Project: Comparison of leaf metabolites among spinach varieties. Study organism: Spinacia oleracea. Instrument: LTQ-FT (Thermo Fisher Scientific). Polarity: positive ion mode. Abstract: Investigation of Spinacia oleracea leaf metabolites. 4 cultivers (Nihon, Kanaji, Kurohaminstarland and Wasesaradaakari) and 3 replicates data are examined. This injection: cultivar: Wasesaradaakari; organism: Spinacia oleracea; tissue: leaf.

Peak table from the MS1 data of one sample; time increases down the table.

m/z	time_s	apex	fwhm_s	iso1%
207.159	795	7.2e3	46	-
1140.652	795	6.9e3	31	-
279.159	795	4.4e3	11	-
405.208	795	4.4e3	36	-
377.041	797	3.1e4	17	-
381.035	797	1.2e4	44	-
627.113	797	9.7e3	15	-
198.185	797	9.3e3	15	-
551.351	800	6.9e3	23	-
207.112	800	6.5e3	15	-
168.101	804	2.2e4	11	-
541.280	804	1.2e4	58	-
142.097	804	7.9e3	14	-
377.041	806	3.4e4	17	-
469.353	806	1.7e4	61	-
173.128	806	1.4e4	17	-
812.416	808	7.5e3	64	-
249.206	810	1.4e4	26	-
188.019	812	6.2e3	23	-
380.032	815	4.3e4	40	-
350.101	815	8.2e3	22	-
195.087	815	6.3e3	53	-
391.284	817	1.4e4	46	-
324.207	817	9.6e3	17	-
166.086	817	6.7e3	21	-
811.918	819	2.1e4	232	-
551.150	819	1.8e4	18	-
394.331	819	9.1e3	33	-
1120.725	821	9.6e3	20	-
267.236	821	5.3e3	13	-
207.112	823	1.1e4	27	-
553.260	823	8.7e3	41	-
143.118	823	6.1e3	38	-
247.128	825	9.8e3	20	-
236.184	828	2.0e4	14	-
198.112	828	1.4e4	13	-
304.636	828	3.4e3	23	-
374.108	830	2.0e4	7	-
376.042	830	1.2e4	141	-
239.139	830	8.1e3	16	-
818.410	832	8.4e3	53	-
551.351	832	8.2e3	51	-
377.041	834	3.3e4	16	-
173.128	834	1.0e4	14	-
405.459	834	4.0e3	35	-
540.611	835	3.3e4	87	-
249.206	835	1.2e4	7	-
224.185	835	1.2e4	8	-
324.207	835	8.9e3	21	-
376.029	837	1.7e4	414	-
402.196	837	1.5e4	14	-
266.232	839	3.9e4	71	-
188.019	839	6.6e3	14	-
380.023	839	5.2e3	58	-
391.284	842	1.3e4	90	-
224.185	844	1.4e4	14	-
198.185	844	1.0e4	43	-
239.212	844	4.8e3	22	-
540.946	846	2.4e4	61	-
249.206	846	1.5e4	59	-
394.200	846	1.1e4	7	-
566.153	847	1.0e4	31	-
402.196	849	4.1e4	7	-
377.041	849	3.3e4	34	-
294.264	849	9.2e3	27	-
143.118	853	8.3e3	35	-
810.932	853	7.2e3	10	-
236.183	856	1.9e4	31	-
188.019	856	8.0e3	49	-
266.234	856	4.4e3	12	-
810.898	858	9.1e3	16	-
224.185	859	1.1e4	14	-
378.040	861	8.7e3	9	-
173.128	861	6.9e3	14	-
405.208	861	5.5e3	33	-
266.228	861	4.5e3	78	-
142.097	863	1.3e4	33	-
188.019	863	9.4e3	19	-
1140.652	863	6.9e3	21	-
359.154	865	2.1e4	10	-
373.170	865	1.4e4	8	-
382.029	865	8.2e3	44	-
208.116	867	3.1e4	12	-
433.127	867	1.2e4	47	-
460.193	870	3.9e4	8	-
414.284	871	2.8e4	11	-
547.249	871	2.4e4	8	-
331.165	871	2.4e4	7	-
304.640	871	7.1e3	115	-
556.362	873	1.8e4	13	-
1495.716	873	1.8e4	32	-
1102.696	873	1.7e4	102	-
142.097	873	1.0e4	21	-
384.114	875	3.3e4	7	-
1139.648	875	1.3e4	93	-
810.934	875	5.4e3	20	-
198.185	878	9.8e3	37	-
188.019	878	8.2e3	21	-
143.117	878	7.0e3	15	-
651.451	880	4.4e4	10	-
